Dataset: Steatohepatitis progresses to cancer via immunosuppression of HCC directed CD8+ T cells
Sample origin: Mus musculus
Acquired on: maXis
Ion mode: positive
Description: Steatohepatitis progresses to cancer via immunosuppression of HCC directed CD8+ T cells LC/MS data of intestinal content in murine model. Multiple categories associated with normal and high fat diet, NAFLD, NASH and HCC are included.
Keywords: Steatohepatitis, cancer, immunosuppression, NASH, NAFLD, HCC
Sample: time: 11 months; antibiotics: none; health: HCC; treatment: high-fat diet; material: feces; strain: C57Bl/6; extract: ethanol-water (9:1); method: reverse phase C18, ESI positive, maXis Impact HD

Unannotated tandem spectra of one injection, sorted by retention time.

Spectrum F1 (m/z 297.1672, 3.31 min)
m/z 297.1674 : 100; 295.1474 : 9; 285.0920 : 13; 279.1836 : 13; 279.1185 : 11; 273.1024 : 13; 245.0652 : 12; 242.1605 : 10; 224.1025 : 9; 220.0853 : 17; 218.1462 : 8; 208.9630 : 11; 206.1545 : 11; 202.1286 : 10; 201.1600 : 11; 200.1591 : 9; 199.1462 : 11; 189.1066 : 8; 185.1298 : 13; 173.0773 : 10; 169.0021 : 19; 156.0771 : 13; 147.0615 : 11; 129.0570 : 8; 107.0865 : 12; 91.0527 : 8; 87.0433 : 8; 86.0953 : 19

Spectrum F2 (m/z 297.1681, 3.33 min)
m/z 297.1646 : 100; 295.1484 : 7; 286.1079 : 9; 283.1111 : 7; 281.1572 : 18; 279.1609 : 6; 278.2056 : 8; 278.1044 : 6; 277.1265 : 9; 268.2774 : 5; 257.2442 : 11; 239.1530 : 14; 229.0230 : 9; 218.1268 : 7; 217.0378 : 8; 214.1392 : 10; 210.9956 : 10; 201.9326 : 18; 197.1139 : 8; 188.0243 : 11; 187.1940 : 10; 177.0933 : 11; 175.9458 : 7; 165.0754 : 8; 145.0947 : 12; 119.0663 : 11; 112.1169 : 14; 107.0874 : 9

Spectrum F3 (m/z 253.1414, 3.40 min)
m/z 253.1409 : 100; 247.0858 : 8; 243.1196 : 10; 242.0788 : 8; 234.1492 : 12; 226.1017 : 12; 219.1288 : 8; 211.1530 : 7; 203.0503 : 13; 195.1404 : 11; 190.0966 : 12; 164.7985 : 7; 160.1251 : 12; 151.0774 : 18; 143.0851 : 8; 109.1002 : 11; 85.0276 : 13

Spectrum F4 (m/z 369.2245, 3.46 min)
m/z 369.2196 : 77; 367.2085 : 100; 365.7200 : 7; 339.7046 : 7; 337.2086 : 7; 333.2113 : 9; 320.8337 : 8; 287.1555 : 8; 251.1690 : 10; 245.1334 : 8; 243.1854 : 8; 233.1575 : 10; 232.0737 : 9; 231.0766 : 8; 230.1669 : 8; 228.9768 : 11; 227.1849 : 10; 226.1228 : 7; 215.1484 : 9; 205.0966 : 7; 196.0909 : 7; 189.1263 : 10; 136.0767 : 9; 119.0838 : 7; 93.0663 : 9; 85.1012 : 8; 85.0672 : 7; 81.0739 : 7

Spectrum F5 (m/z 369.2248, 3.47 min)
m/z 369.2244 : 83; 367.2087 : 100; 367.1692 : 27; 351.2189 : 20; 350.2293 : 18; 333.2066 : 9; 331.1922 : 9; 323.2324 : 12; 310.7021 : 10; 306.9527 : 9; 299.2071 : 13; 297.0688 : 9; 257.1063 : 10; 253.1005 : 10; 244.1163 : 9; 240.1898 : 10; 227.1847 : 11; 207.1022 : 12; 193.0885 : 10; 185.1689 : 8; 171.1501 : 9; 171.0832 : 9; 153.9876 : 10; 145.1051 : 15; 132.1046 : 9; 110.0729 : 9; 95.0854 : 11; 86.0952 : 16

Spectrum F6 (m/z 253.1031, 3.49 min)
m/z 253.1037 : 100; 229.0773 : 6; 225.1072 : 8; 225.0396 : 5; 210.1197 : 6; 209.1496 : 6; 206.0365 : 9; 202.0985 : 11; 195.1003 : 8; 192.9985 : 7; 191.1085 : 7; 190.0406 : 5; 184.0719 : 7; 183.9435 : 5; 175.1503 : 9; 174.9899 : 5; 172.9800 : 8; 171.9917 : 9; 164.0956 : 8; 158.0810 : 14; 149.1000 : 7; 148.1161 : 7; 147.1168 : 6; 139.1117 : 6; 132.0870 : 6; 123.1169 : 8; 110.0729 : 6; 109.0997 : 7

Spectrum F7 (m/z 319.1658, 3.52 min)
m/z 319.1678 : 70; 317.2022 : 12; 301.1563 : 28; 291.1659 : 34; 277.0844 : 9; 273.1652 : 11; 270.1733 : 12; 260.0944 : 9; 258.0526 : 18; 253.1947 : 10; 247.1621 : 8; 231.1528 : 15; 227.9308 : 12; 226.1587 : 10; 201.1267 : 9; 195.0801 : 17; 194.0790 : 24; 189.0927 : 9; 187.1461 : 12; 171.1117 : 12; 168.0661 : 9; 167.0958 : 27; 166.0827 : 59; 148.0751 : 100; 135.0679 : 11; 134.0580 : 20; 121.0978 : 9; 93.0600 : 8

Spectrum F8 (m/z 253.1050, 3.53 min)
m/z 253.1033 : 100; 238.1103 : 10; 226.1703 : 12; 225.1311 : 15; 225.1125 : 15; 221.0670 : 5; 217.1157 : 7; 213.0773 : 14; 212.0965 : 12; 199.1150 : 6; 181.0524 : 10; 177.1396 : 12; 132.9553 : 12; 123.0748 : 10; 121.0602 : 7; 120.0904 : 10; 99.0253 : 11; 95.1027 : 13; 95.0513 : 12; 84.0804 : 19

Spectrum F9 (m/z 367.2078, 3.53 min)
m/z 367.2093 : 100; 365.1882 : 13; 365.0835 : 8; 351.2119 : 7; 347.1963 : 12; 338.2057 : 9; 337.6920 : 7; 337.1937 : 5; 330.2157 : 12; 319.1255 : 6; 289.1800 : 9; 268.1516 : 7; 252.1188 : 6; 227.1372 : 12; 222.1197 : 6; 220.1801 : 6; 220.1494 : 5; 213.1143 : 5; 195.1420 : 5; 187.1493 : 6; 175.1186 : 10; 159.1172 : 6; 158.0594 : 6; 154.0240 : 7; 135.0421 : 5; 119.0830 : 5; 90.0527 : 5; 86.0960 : 6

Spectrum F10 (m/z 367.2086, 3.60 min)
m/z 367.2075 : 100; 365.2360 : 18; 365.1975 : 16; 365.1045 : 10; 356.6849 : 6; 351.2143 : 7; 350.2428 : 8; 349.2070 : 14; 347.2191 : 23; 347.1792 : 7; 344.3098 : 8; 329.2135 : 34; 306.1026 : 9; 272.2074 : 7; 271.1967 : 8; 254.2045 : 19; 253.1900 : 16; 223.1537 : 8; 207.1136 : 7; 179.1152 : 8; 173.0894 : 6; 157.1024 : 8; 144.0969 : 10; 143.0179 : 7; 137.1219 : 7; 119.0873 : 7; 95.0881 : 7; 87.0437 : 8

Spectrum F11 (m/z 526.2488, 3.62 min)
m/z 526.2558 : 5; 524.2558 : 5; 523.1990 : 3; 510.2315 : 2; 464.2933 : 3; 447.3098 : 4; 399.1177 : 2; 336.2308 : 3; 296.1983 : 3; 291.1701 : 3; 279.2361 : 13; 263.2292 : 3; 245.1312 : 2; 225.2216 : 2; 211.1436 : 3; 199.0769 : 2; 177.0108 : 3; 166.1271 : 3; 162.0903 : 3; 152.0542 : 8; 151.0598 : 8; 150.0587 : 100; 133.0309 : 10; 127.0303 : 2; 126.0587 : 3; 120.0808 : 3; 104.0517 : 7; 100.0794 : 3

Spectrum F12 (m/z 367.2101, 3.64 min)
m/z 367.2049 : 100; 365.1976 : 20; 365.1041 : 42; 348.2062 : 14; 347.7224 : 10; 347.2184 : 19; 333.2707 : 9; 333.2132 : 11; 331.2133 : 9; 329.2099 : 23; 285.2013 : 11; 283.3479 : 10; 283.1910 : 11; 267.1353 : 9; 255.1828 : 10; 253.1985 : 10; 230.1420 : 9; 228.2220 : 9; 204.1456 : 9; 195.1129 : 12; 181.1014 : 9; 173.1261 : 9; 165.0798 : 13; 155.1092 : 11; 147.0835 : 9; 119.0870 : 9; 111.0229 : 9; 86.0962 : 8

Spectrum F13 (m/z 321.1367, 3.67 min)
m/z 319.2244 : 14; 319.1599 : 41; 303.1245 : 35; 302.1506 : 18; 301.1559 : 28; 291.1692 : 20; 285.1108 : 31; 273.1502 : 15; 240.1662 : 16; 239.1661 : 40; 222.1511 : 24; 221.1517 : 100; 203.1424 : 94; 194.0820 : 19; 193.1558 : 21; 175.1479 : 40; 175.1128 : 15; 166.0874 : 47; 161.1303 : 12; 148.1245 : 13; 148.0739 : 60; 139.0766 : 19; 137.0979 : 13; 137.0614 : 18; 131.0820 : 15; 119.0869 : 15; 109.1037 : 14; 99.0437 : 11

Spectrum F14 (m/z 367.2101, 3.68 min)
m/z 367.2139 : 100; 365.2311 : 16; 365.1882 : 26; 365.0894 : 32; 350.2281 : 7; 347.2354 : 16; 347.1877 : 7; 345.0836 : 7; 329.2097 : 12; 314.3116 : 6; 309.1861 : 8; 296.1935 : 6; 287.2069 : 7; 271.2119 : 7; 266.0977 : 6; 254.2040 : 6; 247.1667 : 8; 239.1742 : 8; 223.1289 : 7; 221.1295 : 8; 210.1010 : 9; 192.0855 : 6; 187.1138 : 6; 183.1002 : 8; 145.1058 : 7; 143.0898 : 7; 120.0069 : 5; 86.0977 : 7

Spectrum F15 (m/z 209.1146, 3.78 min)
m/z 209.1152 : 100; 199.0838 : 10; 192.1370 : 8; 185.0161 : 12; 183.9925 : 10; 163.9127 : 6; 157.0914 : 9; 150.1285 : 15; 150.0701 : 11; 147.0818 : 12; 143.9956 : 19; 126.0690 : 8; 84.9570 : 10

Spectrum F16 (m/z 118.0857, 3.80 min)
m/z 118.0864 : 100; 112.0096 : 13; 87.0035 : 11

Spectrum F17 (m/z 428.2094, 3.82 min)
m/z 428.2076 : 40; 426.2554 : 6; 419.2539 : 4; 381.1747 : 4; 366.2535 : 4; 352.1930 : 4; 351.2249 : 5; 351.1729 : 4; 347.2710 : 5; 345.1334 : 4; 342.9551 : 4; 333.2123 : 4; 320.2444 : 4; 313.2401 : 4; 286.1448 : 4; 277.1072 : 4; 273.1923 : 5; 236.1493 : 4; 168.0986 : 4; 159.0870 : 8; 147.0313 : 12; 146.0263 : 100; 129.0804 : 4; 117.0712 : 4; 113.0618 : 4; 107.0914 : 4; 105.0443 : 4; 86.0965 : 7

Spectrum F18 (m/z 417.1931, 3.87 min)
m/z 417.1941 : 33; 399.1711 : 14; 395.1090 : 9; 389.1500 : 9; 379.2980 : 9; 355.2052 : 11; 353.2334 : 14; 335.2158 : 46; 335.1700 : 15; 320.2247 : 18; 319.2244 : 100; 318.2147 : 20; 317.2092 : 19; 301.2174 : 25; 299.1925 : 10; 298.0064 : 10; 245.1074 : 9; 235.1707 : 10; 235.1274 : 9; 200.1501 : 10; 195.1008 : 9; 179.0734 : 9; 167.0678 : 9; 160.1000 : 10; 130.0588 : 9; 127.0870 : 13; 105.0670 : 9; 93.0712 : 8

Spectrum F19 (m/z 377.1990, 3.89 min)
m/z 368.2101 : 8; 357.2272 : 9; 357.1691 : 18; 337.8309 : 8; 334.2281 : 8; 321.2312 : 8; 296.2318 : 8; 295.2276 : 61; 293.2153 : 8; 278.2206 : 23; 277.2180 : 100; 269.1880 : 9; 259.2045 : 10; 241.1879 : 8; 213.1603 : 11; 209.1584 : 12; 202.1404 : 9; 191.1075 : 10; 189.1108 : 25; 179.1426 : 24; 171.1031 : 8; 161.1314 : 15; 151.1126 : 16; 135.1160 : 12; 125.0948 : 12; 119.0863 : 11; 99.0810 : 12; 93.0699 : 7

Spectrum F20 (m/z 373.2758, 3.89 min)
m/z 373.2738 : 56; 371.2903 : 16; 371.2469 : 24; 371.1962 : 14; 357.1666 : 23; 356.2658 : 34; 355.2612 : 100; 353.2444 : 20; 335.2316 : 13; 324.1960 : 12; 295.2121 : 9; 277.2166 : 28; 275.2019 : 11; 273.1813 : 9; 260.1860 : 9; 240.1819 : 13; 213.1641 : 8; 209.1205 : 15; 189.1017 : 11; 185.1398 : 10; 168.0917 : 8; 145.0942 : 9; 143.0745 : 13; 135.1157 : 16; 129.0547 : 11; 121.0987 : 11; 115.0487 : 9; 83.0860 : 13

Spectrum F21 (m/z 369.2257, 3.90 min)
m/z 369.2284 : 73; 367.2609 : 48; 367.2077 : 100; 367.1633 : 47; 355.2669 : 6; 351.1401 : 6; 350.2296 : 10; 349.2422 : 31; 349.2073 : 16; 333.2175 : 6; 331.2431 : 8; 324.1693 : 7; 316.1632 : 6; 310.1812 : 9; 291.2030 : 8; 290.1088 : 8; 275.1940 : 9; 270.1131 : 10; 262.1906 : 8; 245.1357 : 7; 208.0771 : 7; 202.1117 : 7; 197.1141 : 6; 191.0083 : 7; 173.0154 : 6; 157.0988 : 8; 149.0827 : 6; 115.0755 : 6

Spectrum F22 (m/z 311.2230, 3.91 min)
m/z 295.1511 : 35; 293.2133 : 48; 292.2285 : 100; 275.2006 : 57; 270.1277 : 39; 264.2427 : 33; 262.1402 : 33; 248.2456 : 43; 247.2369 : 59; 247.1066 : 32; 189.1216 : 32; 179.1434 : 33; 178.1223 : 34; 178.0906 : 51; 175.1349 : 34; 175.0930 : 34; 165.0879 : 37; 156.0946 : 32; 149.0883 : 44; 147.1130 : 51; 141.1161 : 35; 134.1015 : 33; 133.1038 : 30; 123.1135 : 34; 115.0825 : 34; 110.0728 : 44; 108.0912 : 42; 91.0529 : 37

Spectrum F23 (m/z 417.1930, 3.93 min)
m/z 415.3255 : 9; 415.2882 : 12; 415.1759 : 36; 399.1783 : 22; 397.2240 : 11; 397.1568 : 11; 375.1237 : 9; 355.2125 : 8; 335.2139 : 23; 333.2146 : 13; 320.2319 : 19; 319.2226 : 100; 317.2071 : 51; 301.2114 : 19; 286.1824 : 10; 284.0798 : 9; 283.2445 : 11; 276.8120 : 8; 236.1219 : 9; 235.7318 : 11; 225.1085 : 12; 209.1374 : 8; 195.0965 : 18; 162.1194 : 10; 149.0600 : 13; 144.1054 : 10; 124.0742 : 9; 116.0710 : 12

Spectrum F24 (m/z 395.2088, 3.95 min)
m/z 395.2047 : 8; 393.2177 : 26; 375.2606 : 12; 359.1854 : 15; 357.2396 : 8; 333.2251 : 11; 296.2378 : 20; 295.2267 : 77; 278.2120 : 11; 277.2162 : 100; 259.2079 : 9; 250.2308 : 7; 249.1143 : 12; 227.1825 : 8; 190.1138 : 15; 189.1123 : 62; 184.0288 : 10; 181.1271 : 8; 172.1039 : 11; 171.1000 : 35; 165.1265 : 8; 159.1138 : 7; 147.1166 : 10; 126.0874 : 8; 125.0965 : 25; 108.0881 : 11; 99.0825 : 10; 97.1032 : 27

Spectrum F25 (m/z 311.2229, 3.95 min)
m/z 309.2007 : 30; 309.1539 : 26; 293.2020 : 30; 292.2202 : 49; 291.1962 : 43; 279.0562 : 29; 277.2191 : 45; 275.2065 : 24; 267.1729 : 100; 258.1021 : 27; 247.2407 : 34; 237.1470 : 23; 227.1790 : 24; 225.1182 : 29; 221.1503 : 24; 211.1115 : 55; 197.0148 : 23; 195.1260 : 34; 193.0828 : 30; 187.1122 : 24; 173.0977 : 22; 167.0901 : 22; 161.1293 : 22; 147.0802 : 42; 141.0926 : 29; 119.0890 : 24; 95.0831 : 37; 91.0514 : 22

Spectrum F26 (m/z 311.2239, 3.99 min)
m/z 308.2069 : 35; 293.2281 : 52; 293.2081 : 38; 292.2277 : 63; 291.1557 : 34; 281.1367 : 54; 279.1165 : 48; 275.1981 : 63; 270.1418 : 35; 267.1733 : 49; 247.2083 : 39; 243.1122 : 53; 222.2108 : 34; 219.1980 : 33; 211.0976 : 42; 210.1596 : 33; 189.0848 : 34; 168.0869 : 37; 161.1300 : 34; 157.1018 : 36; 150.0578 : 43; 149.1324 : 61; 138.0993 : 34; 135.1171 : 100; 119.0842 : 47; 97.0683 : 36; 83.0480 : 60; 81.0715 : 60

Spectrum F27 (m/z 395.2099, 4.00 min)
m/z 393.2209 : 39; 375.2585 : 13; 349.1478 : 12; 341.6710 : 8; 296.2283 : 8; 295.2283 : 34; 293.2140 : 17; 285.1999 : 12; 278.2141 : 25; 277.2161 : 100; 272.1043 : 9; 271.1212 : 10; 267.1191 : 14; 218.1566 : 9; 189.1119 : 46; 181.1225 : 8; 172.1022 : 8; 172.0852 : 8; 171.0998 : 19; 163.1122 : 9; 157.1035 : 8; 135.1075 : 10; 129.0670 : 9; 126.0562 : 10; 125.0975 : 41; 123.1176 : 12; 123.0816 : 9; 107.0829 : 13

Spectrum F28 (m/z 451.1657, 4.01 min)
m/z 451.1671 : 100; 449.3557 : 14; 449.2985 : 17; 449.0809 : 13; 448.2125 : 14; 435.2921 : 17; 409.0927 : 14; 402.2267 : 15; 401.0029 : 13; 387.2048 : 18; 374.6906 : 12; 371.2402 : 33; 369.1912 : 19; 352.2567 : 12; 351.1876 : 50; 340.0344 : 12; 300.2309 : 12; 293.2100 : 14; 290.0583 : 12; 267.1770 : 13; 265.0458 : 13; 236.0397 : 12; 229.0764 : 36; 216.1043 : 12; 214.0874 : 12; 211.1310 : 12; 183.0991 : 16; 101.0987 : 13

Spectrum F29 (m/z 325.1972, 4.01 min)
m/z 325.1961 : 100; 323.1822 : 26; 316.1758 : 10; 308.1133 : 11; 306.2099 : 14; 306.1636 : 10; 305.1508 : 13; 305.0820 : 10; 301.3034 : 15; 271.1608 : 15; 251.2348 : 10; 229.0163 : 10; 223.1799 : 13; 223.1307 : 10; 179.1068 : 23; 177.0205 : 11; 168.1246 : 9; 167.0998 : 10; 153.1403 : 10; 137.0957 : 9; 135.0769 : 10; 125.0834 : 10; 125.0642 : 14; 119.0823 : 12; 118.0734 : 12; 117.0708 : 22; 93.0699 : 10; 81.0326 : 9

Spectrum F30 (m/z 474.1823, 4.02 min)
m/z 472.2084 : 5; 471.2126 : 8; 453.1660 : 6; 452.1681 : 33; 451.1631 : 100; 437.2269 : 7; 433.1570 : 40; 428.2966 : 7; 388.2089 : 7; 387.2024 : 8; 370.1938 : 9; 369.1932 : 33; 352.1858 : 12; 351.1831 : 67; 333.1787 : 10; 316.1676 : 7; 315.1580 : 5; 287.1118 : 6; 273.1100 : 6; 271.1204 : 17; 269.1042 : 16; 253.1090 : 6; 247.0872 : 9; 235.1039 : 7; 229.0736 : 10; 217.0742 : 6; 213.1189 : 8; 156.0801 : 6

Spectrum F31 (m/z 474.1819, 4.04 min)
m/z 472.2353 : 9; 454.2204 : 9; 452.1728 : 25; 452.1388 : 6; 451.1662 : 100; 449.1529 : 7; 434.1549 : 7; 433.1615 : 22; 396.2247 : 6; 370.1979 : 18; 369.1902 : 27; 358.2229 : 6; 357.1761 : 7; 352.1910 : 6; 351.1844 : 56; 349.1658 : 6; 333.2106 : 8; 333.1733 : 15; 275.1755 : 6; 269.1026 : 6; 255.0860 : 8; 247.0840 : 14; 239.0946 : 7; 237.0795 : 8; 211.1520 : 6; 209.1330 : 6; 137.0902 : 6; 137.0277 : 6

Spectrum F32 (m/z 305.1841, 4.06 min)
m/z 287.1840 : 5; 269.2242 : 4; 267.1133 : 4; 260.2249 : 8; 260.0845 : 4; 251.1971 : 4; 238.1203 : 5; 235.9806 : 5; 225.1633 : 5; 223.1187 : 6; 222.0818 : 4; 206.1105 : 4; 181.1048 : 24; 180.1023 : 100; 179.1471 : 5; 175.1254 : 5; 174.0381 : 4; 170.9036 : 4; 157.1106 : 5; 150.1142 : 4; 136.9294 : 5; 134.0665 : 6; 131.0679 : 5; 128.0703 : 5; 121.0921 : 13; 120.0790 : 12; 101.0772 : 5; 94.0737 : 4

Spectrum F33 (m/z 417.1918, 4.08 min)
m/z 417.1914 : 35; 415.3307 : 27; 415.1823 : 13; 399.1765 : 37; 353.2002 : 12; 353.1078 : 15; 345.1811 : 17; 336.2143 : 19; 320.2352 : 33; 319.2224 : 100; 318.2040 : 15; 317.2128 : 33; 307.1243 : 15; 301.2136 : 30; 283.1685 : 12; 263.2648 : 12; 242.2083 : 11; 234.8343 : 16; 218.0985 : 12; 195.0999 : 15; 191.0649 : 12; 184.0714 : 13; 179.0596 : 12; 160.0455 : 12; 133.1026 : 12; 132.0670 : 12; 130.0657 : 23; 87.0440 : 11

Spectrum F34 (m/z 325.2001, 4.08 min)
m/z 325.1988 : 100; 323.1812 : 27; 320.0387 : 17; 317.1479 : 18; 309.2060 : 22; 305.2260 : 20; 299.1464 : 19; 291.1957 : 37; 289.2249 : 28; 289.1836 : 42; 283.1080 : 17; 276.1712 : 31; 269.1937 : 23; 266.0906 : 25; 263.1971 : 20; 246.1943 : 20; 243.1738 : 21; 238.0499 : 17; 202.0821 : 22; 198.0832 : 22; 180.1182 : 24; 176.1082 : 20; 145.0678 : 20; 136.0940 : 25; 123.0795 : 21; 108.0869 : 20; 99.0811 : 19; 85.0974 : 20

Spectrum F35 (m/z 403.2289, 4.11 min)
m/z 403.2293 : 100; 401.1967 : 4; 388.2887 : 4; 388.2530 : 6; 386.2441 : 4; 385.2041 : 4; 384.2090 : 4; 359.1787 : 4; 357.2729 : 5; 357.0893 : 4; 331.2099 : 41; 322.2584 : 4; 318.2474 : 4; 306.7294 : 4; 297.1370 : 6; 254.1853 : 3; 249.1738 : 4; 247.1620 : 4; 234.1429 : 4; 229.1406 : 4; 223.1465 : 6; 163.0790 : 5; 161.1350 : 4; 149.0875 : 4; 125.0763 : 3; 120.0928 : 4; 105.0663 : 4; 86.0873 : 4

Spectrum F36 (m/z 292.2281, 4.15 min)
m/z 292.2287 : 100; 277.2142 : 15; 275.2033 : 10; 274.2203 : 12; 273.1818 : 10; 252.0508 : 10; 246.2225 : 11; 245.1847 : 6; 245.1553 : 6; 234.1391 : 7; 213.0634 : 6; 195.1343 : 8; 181.0498 : 8; 179.0892 : 6; 176.1383 : 7; 166.0939 : 6; 160.0850 : 7; 156.0782 : 9; 147.1094 : 7; 141.0213 : 8; 133.0591 : 8; 120.1005 : 8; 120.0835 : 7; 115.0539 : 6; 109.0980 : 8; 107.0840 : 9; 92.9434 : 6; 79.0496 : 6

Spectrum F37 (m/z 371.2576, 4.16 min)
m/z 371.2537 : 100; 369.3111 : 13; 369.2316 : 32; 354.2540 : 11; 353.2439 : 94; 351.2675 : 18; 351.2327 : 12; 351.1644 : 11; 343.2588 : 13; 335.2408 : 12; 322.8258 : 11; 307.1947 : 12; 293.2205 : 18; 288.2041 : 10; 237.1599 : 12; 221.1535 : 11; 201.1249 : 13; 193.1207 : 16; 190.1748 : 14; 185.1556 : 12; 185.1291 : 13; 172.1384 : 13; 171.1152 : 11; 145.1030 : 18; 135.1095 : 15; 135.0795 : 11; 125.0968 : 10; 119.0835 : 15

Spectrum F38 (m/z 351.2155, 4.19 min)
m/z 349.2794 : 17; 349.1998 : 100; 333.2080 : 22; 331.1899 : 33; 327.1093 : 38; 324.1748 : 21; 317.2203 : 34; 313.2408 : 17; 299.2027 : 28; 295.2287 : 18; 292.2222 : 16; 289.2126 : 17; 289.1906 : 18; 286.1891 : 19; 285.2362 : 20; 277.2063 : 18; 276.1682 : 17; 262.0665 : 17; 244.7262 : 22; 239.0925 : 20; 191.0928 : 22; 185.1433 : 16; 160.1130 : 16; 151.1147 : 18; 143.0904 : 18; 133.1028 : 42; 125.1008 : 15; 86.0970 : 20

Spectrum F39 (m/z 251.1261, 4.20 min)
m/z 251.1268 : 100; 239.0742 : 15; 232.1425 : 9; 223.1174 : 16; 222.1143 : 9; 201.0202 : 9; 180.0764 : 10; 173.1322 : 9; 154.0578 : 12; 153.1243 : 13; 149.0912 : 8; 147.1181 : 19; 146.1266 : 11; 110.1017 : 12; 86.0931 : 5

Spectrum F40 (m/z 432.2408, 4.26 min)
m/z 432.2405 : 100; 421.7117 : 11; 417.3251 : 10; 416.2444 : 20; 414.2591 : 13; 413.3004 : 12; 401.1655 : 9; 398.2322 : 11; 354.2699 : 12; 353.2368 : 9; 351.2273 : 10; 336.1982 : 9; 335.2089 : 27; 333.2072 : 25; 316.1595 : 9; 311.2291 : 12; 309.1960 : 16; 289.1894 : 23; 275.2021 : 10; 274.1271 : 11; 232.1245 : 10; 228.1042 : 21; 205.1218 : 9; 149.0952 : 10; 130.0921 : 9; 120.8789 : 10; 118.0724 : 9; 110.0677 : 9

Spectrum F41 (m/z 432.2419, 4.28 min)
m/z 432.2447 : 100; 430.2652 : 10; 430.2298 : 14; 430.1797 : 11; 416.2387 : 26; 414.2248 : 17; 413.3144 : 9; 384.2403 : 8; 353.2343 : 10; 351.2148 : 19; 351.1753 : 9; 335.2142 : 13; 333.2050 : 23; 318.1527 : 10; 317.2133 : 12; 316.1603 : 9; 294.2460 : 9; 291.2172 : 13; 277.2177 : 10; 276.1281 : 9; 237.1073 : 8; 236.1230 : 10; 228.1031 : 18; 195.0984 : 10; 171.1012 : 12; 163.1109 : 11; 161.1324 : 11; 147.0305 : 8

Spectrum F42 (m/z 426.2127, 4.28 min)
m/z 426.2118 : 17; 424.2998 : 15; 412.2336 : 23; 406.2727 : 37; 389.2619 : 17; 388.2541 : 15; 369.2394 : 27; 366.1411 : 16; 347.2652 : 30; 346.2575 : 100; 332.2437 : 16; 321.2156 : 15; 311.2312 : 35; 308.1591 : 15; 297.1504 : 15; 291.1970 : 23; 282.1619 : 18; 245.1163 : 15; 233.1586 : 14; 220.1320 : 22; 214.1407 : 23; 188.0375 : 14; 182.1516 : 14; 175.1204 : 20; 173.1239 : 17; 164.1095 : 15; 160.1354 : 18; 126.1560 : 21

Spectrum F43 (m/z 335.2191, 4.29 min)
m/z 335.2162 : 100; 333.1615 : 19; 333.1098 : 18; 325.1484 : 12; 322.1717 : 18; 320.1878 : 12; 319.2217 : 22; 319.1812 : 14; 317.1802 : 28; 300.1556 : 12; 297.1797 : 13; 294.2217 : 18; 279.1612 : 11; 254.1990 : 29; 241.1697 : 17; 237.1615 : 11; 233.0772 : 14; 203.1427 : 15; 197.1189 : 12; 184.1201 : 12; 183.1170 : 12; 176.1523 : 15; 169.1030 : 12; 148.1187 : 14; 136.0782 : 17; 126.0908 : 18; 115.0560 : 12; 97.0309 : 11

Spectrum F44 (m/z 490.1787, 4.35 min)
m/z 487.3501 : 8; 487.3071 : 10; 467.1633 : 41; 450.1478 : 8; 449.1501 : 40; 448.1442 : 8; 411.2523 : 7; 389.2743 : 11; 387.1993 : 14; 370.2014 : 33; 369.1960 : 100; 367.1703 : 9; 354.2475 : 10; 353.2418 : 10; 352.1689 : 8; 351.1841 : 74; 349.1619 : 10; 333.1736 : 17; 331.1698 : 11; 287.1124 : 13; 285.1010 : 7; 273.1003 : 17; 259.0872 : 9; 255.0914 : 12; 247.0866 : 13; 211.0642 : 9; 205.1106 : 7; 205.0825 : 10

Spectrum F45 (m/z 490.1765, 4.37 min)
m/z 488.3354 : 14; 487.3273 : 35; 487.2804 : 7; 470.1665 : 7; 467.1617 : 37; 465.1425 : 12; 451.1384 : 8; 450.1412 : 8; 449.1518 : 47; 431.1393 : 9; 387.2069 : 27; 372.2597 : 8; 370.1973 : 9; 369.1934 : 100; 367.1680 : 6; 354.2708 : 9; 353.2513 : 15; 352.1870 : 18; 351.1812 : 46; 333.1722 : 13; 308.2552 : 6; 293.2100 : 6; 269.1062 : 6; 255.0929 : 9; 247.0835 : 8; 247.0685 : 7; 209.0466 : 6; 173.1235 : 9

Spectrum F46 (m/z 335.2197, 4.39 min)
m/z 335.2162 : 100; 333.2040 : 9; 333.1709 : 12; 333.1039 : 15; 319.2183 : 11; 317.2148 : 16; 316.2288 : 8; 315.0735 : 11; 302.6777 : 11; 283.1537 : 10; 279.2323 : 10; 264.1959 : 11; 251.1976 : 13; 241.1609 : 9; 232.8917 : 9; 215.0690 : 9; 209.1320 : 13; 209.0827 : 8; 193.2019 : 10; 193.0889 : 9; 179.0981 : 8; 171.1145 : 19; 167.1163 : 11; 162.0419 : 8; 154.0361 : 12; 132.0877 : 15; 125.0939 : 12; 97.0688 : 17

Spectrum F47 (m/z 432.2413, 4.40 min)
m/z 432.2399 : 100; 430.3080 : 8; 430.2286 : 23; 424.7627 : 10; 417.3370 : 7; 414.2851 : 10; 398.2365 : 10; 396.2224 : 8; 389.2773 : 7; 371.2594 : 8; 353.2288 : 10; 336.2237 : 8; 335.2140 : 22; 333.2013 : 18; 314.1501 : 9; 311.2133 : 9; 304.1199 : 7; 297.1938 : 8; 295.2267 : 21; 293.2089 : 10; 271.0998 : 11; 242.1218 : 7; 227.1411 : 8; 209.1546 : 8; 146.0270 : 16; 143.1088 : 8; 123.1169 : 7; 119.0837 : 11

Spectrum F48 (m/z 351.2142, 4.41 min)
m/z 351.2148 : 100; 349.2404 : 12; 349.1964 : 46; 332.7092 : 12; 318.2169 : 22; 305.1816 : 12; 301.1274 : 11; 297.2129 : 13; 283.1405 : 13; 270.1916 : 16; 269.1982 : 13; 256.0522 : 11; 235.1779 : 11; 211.1504 : 11; 201.1039 : 11; 197.1306 : 15; 193.1215 : 12; 185.1393 : 13; 182.1523 : 11; 180.1051 : 13; 175.1366 : 12; 167.1400 : 12; 163.1509 : 15; 163.1129 : 17; 161.1365 : 16; 148.1115 : 20; 147.1191 : 29; 143.0833 : 11

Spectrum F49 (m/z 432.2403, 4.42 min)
m/z 432.2382 : 100; 430.2790 : 13; 430.2270 : 20; 416.2349 : 19; 414.2132 : 23; 412.2111 : 13; 394.2105 : 18; 391.7155 : 12; 353.2278 : 22; 351.1926 : 13; 336.2214 : 18; 335.2211 : 33; 333.1960 : 11; 315.1875 : 11; 293.2102 : 15; 274.9671 : 14; 246.1203 : 11; 228.1121 : 11; 219.1554 : 14; 201.1293 : 15; 187.0753 : 11; 184.0936 : 11; 183.1126 : 17; 171.1120 : 11; 167.0917 : 11; 162.1128 : 11; 146.0238 : 18; 118.0839 : 27

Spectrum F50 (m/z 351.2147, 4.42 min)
m/z 351.2142 : 100; 349.2325 : 15; 349.1932 : 46; 335.2143 : 14; 332.2311 : 16; 331.2261 : 34; 331.1879 : 16; 322.2414 : 10; 317.2199 : 14; 309.1750 : 13; 297.2095 : 11; 275.2005 : 10; 273.1877 : 11; 264.1707 : 10; 263.2017 : 11; 258.1613 : 10; 251.2056 : 9; 222.1520 : 12; 211.1364 : 13; 173.1012 : 11; 163.0587 : 10; 161.1251 : 9; 151.0742 : 20; 147.0777 : 9; 133.0656 : 15; 107.9920 : 9; 105.0713 : 9; 86.0954 : 10

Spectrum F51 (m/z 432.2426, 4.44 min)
m/z 432.2399 : 100; 430.2874 : 16; 430.2186 : 25; 423.3042 : 12; 417.2774 : 12; 416.2568 : 10; 414.9786 : 11; 414.2332 : 14; 413.2357 : 11; 397.2925 : 10; 353.2307 : 14; 351.2089 : 19; 335.2181 : 38; 333.1729 : 11; 317.2148 : 10; 311.2073 : 12; 293.2164 : 12; 287.1997 : 10; 280.2364 : 11; 264.1627 : 10; 237.1724 : 11; 228.1107 : 13; 225.1115 : 19; 203.1228 : 10; 189.0978 : 10; 156.0747 : 10; 146.0243 : 11; 118.0870 : 14
